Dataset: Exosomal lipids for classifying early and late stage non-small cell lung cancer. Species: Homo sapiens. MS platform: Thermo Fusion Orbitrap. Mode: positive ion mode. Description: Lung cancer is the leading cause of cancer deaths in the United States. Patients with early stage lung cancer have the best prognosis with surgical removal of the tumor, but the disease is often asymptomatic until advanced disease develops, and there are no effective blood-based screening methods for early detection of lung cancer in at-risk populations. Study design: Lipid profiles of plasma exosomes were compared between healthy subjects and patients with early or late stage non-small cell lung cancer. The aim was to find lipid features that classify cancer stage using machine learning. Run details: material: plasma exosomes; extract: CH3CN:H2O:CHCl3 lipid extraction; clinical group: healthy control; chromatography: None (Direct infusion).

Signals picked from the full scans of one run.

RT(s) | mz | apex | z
154 | 388.342 | 4.3e4 | -
154 | 540.330 | 4.3e4 | -
154 | 622.365 | 4.2e4 | -
154 | 203.107 | 4.2e4 | -
154 | 772.585 | 4.1e4 | -
154 | 654.515 | 4.0e4 | -
154 | 610.489 | 3.8e4 | -
154 | 564.499 | 3.7e4 | -
160 | 288.290 | 2.5e6 | 1
160 | 432.280 | 2.4e6 | 1
160 | 195.102 | 2.4e6 | 1
160 | 388.254 | 2.2e6 | 1
160 | 476.307 | 2.2e6 | 1
160 | 193.122 | 1.9e6 | 1
160 | 219.174 | 1.8e6 | 1
160 | 244.263 | 1.6e6 | 1
160 | 520.333 | 1.4e6 | 1
160 | 344.228 | 1.3e6 | 1
160 | 235.169 | 1.3e6 | 1
160 | 221.154 | 1.1e6 | 1
160 | 564.359 | 8.3e5 | 1
160 | 316.321 | 7.2e5 | 1
160 | 300.202 | 6.5e5 | -
160 | 560.328 | 6.2e5 | 1
160 | 327.201 | 5.8e5 | 1
160 | 516.302 | 5.4e5 | 1
160 | 272.295 | 5.1e5 | 1
160 | 604.354 | 4.8e5 | 1
160 | 472.275 | 4.6e5 | 1
160 | 249.185 | 4.5e5 | 1
160 | 371.228 | 4.3e5 | 1
160 | 209.117 | 4.0e5 | -
160 | 255.159 | 3.6e5 | -
160 | 648.380 | 3.0e5 | 1
160 | 228.269 | 2.9e5 | -
160 | 428.249 | 2.7e5 | 1
160 | 179.107 | 2.7e5 | -
160 | 349.178 | 2.4e5 | 1
160 | 283.190 | 2.3e5 | -
160 | 277.216 | 2.3e5 | -
160 | 529.462 | 2.2e5 | 1
160 | 331.224 | 2.2e5 | -
160 | 692.480 | 2.0e5 | 1
160 | 239.128 | 2.0e5 | -
160 | 304.285 | 2.0e5 | 1
160 | 415.254 | 1.9e5 | -
160 | 217.159 | 1.8e5 | -
160 | 258.279 | 1.8e5 | -
160 | 700.484 | 1.7e5 | 1
160 | 225.112 | 1.6e5 | -
160 | 223.133 | 1.4e5 | -
160 | 265.180 | 1.4e5 | -
160 | 207.174 | 1.4e5 | -
160 | 303.193 | 1.4e5 | -
160 | 744.511 | 1.4e5 | 1
160 | 656.458 | 1.3e5 | 1
160 | 271.154 | 1.3e5 | -
160 | 333.204 | 1.3e5 | -
160 | 217.084 | 1.2e5 | -
160 | 277.180 | 1.2e5 | -
160 | 241.143 | 1.2e5 | -
160 | 269.138 | 1.2e5 | -
160 | 251.164 | 1.2e5 | -
160 | 161.096 | 1.2e5 | -
160 | 384.223 | 1.2e5 | -
160 | 299.185 | 1.2e5 | -
160 | 652.412 | 1.2e5 | -
160 | 267.159 | 1.2e5 | -
160 | 191.107 | 1.1e5 | -
160 | 291.136 | 1.1e5 | -
160 | 272.258 | 1.1e5 | -
160 | 186.222 | 1.1e5 | -
160 | 430.265 | 1.0e5 | -
160 | 562.343 | 1.0e5 | -
160 | 285.170 | 1.0e5 | -
160 | 788.537 | 9.9e4 | 1
160 | 253.180 | 9.7e4 | -
160 | 694.496 | 9.2e4 | -
160 | 267.195 | 8.7e4 | -
160 | 462.291 | 8.6e4 | -
160 | 281.211 | 8.6e4 | -
160 | 237.148 | 8.6e4 | -
160 | 313.201 | 8.5e4 | -
160 | 459.280 | 8.0e4 | -
160 | 253.143 | 7.8e4 | -
160 | 295.190 | 7.7e4 | -
160 | 578.514 | 7.7e4 | -
160 | 269.175 | 7.6e4 | -
160 | 506.317 | 7.5e4 | -
160 | 1213.538 | 7.5e4 | -
160 | 418.265 | 7.3e4 | -
160 | 233.154 | 7.2e4 | -
160 | 548.504 | 7.1e4 | -
160 | 352.898 | 7.1e4 | -
160 | 311.222 | 7.1e4 | -
160 | 302.269 | 7.1e4 | -
160 | 876.589 | 7.1e4 | -
160 | 279.232 | 6.8e4 | -
160 | 209.154 | 6.8e4 | -
160 | 225.148 | 6.6e4 | -
